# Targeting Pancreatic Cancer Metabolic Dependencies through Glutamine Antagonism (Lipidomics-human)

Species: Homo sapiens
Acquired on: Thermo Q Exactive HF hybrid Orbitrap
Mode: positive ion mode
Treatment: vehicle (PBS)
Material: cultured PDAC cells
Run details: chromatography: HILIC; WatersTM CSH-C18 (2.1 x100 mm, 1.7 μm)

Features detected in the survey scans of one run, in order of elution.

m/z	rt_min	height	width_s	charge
183.481	11.68	6.4e4	6	-
98.024	11.68	6.0e4	17	-
184.667	11.68	5.7e4	23	-
249.016	11.68	4.9e4	25	-
486.188	11.68	4.6e4	20	-
491.156	11.68	4.3e4	15	-
395.161	11.68	4.1e4	22	-
221.113	11.68	4.0e4	13	-
121.534	11.68	4.0e4	6	-
90.071	11.68	4.0e4	13	-
121.435	11.68	3.9e4	13	-
160.097	11.68	3.8e4	11	-
121.513	11.68	3.8e4	19	-
166.026	11.68	3.8e4	20	-
543.068	11.68	3.0e4	15	-
121.487	11.68	2.6e4	27	-
77.772	11.70	1.1e5	12	-
77.738	11.70	8.9e4	16	-
121.546	11.70	7.3e4	8	-
220.019	11.70	7.1e4	18	-
486.011	11.70	7.0e4	9	-
568.184	11.70	6.7e4	17	-
212.040	11.70	6.5e4	8	-
70.030	11.70	5.9e4	15	-
182.024	11.70	4.7e4	23	-
77.761	11.70	4.2e4	9	-
77.740	11.70	3.6e4	21	-
255.028	11.70	3.5e4	12	-
100.040	11.70	2.6e4	36	-
213.094	11.70	2.3e4	8	-
233.915	11.70	2.2e4	9	-
383.037	11.70	2.0e4	8	-
77.807	11.70	1.8e4	27	-
77.749	11.72	1.3e5	8	-
74.024	11.72	9.3e4	11	-
117.076	11.72	7.0e4	9	-
381.103	11.72	7.0e4	9	-
101.060	11.72	6.8e4	13	-
183.528	11.72	5.7e4	20	-
128.071	11.72	3.5e4	6	-
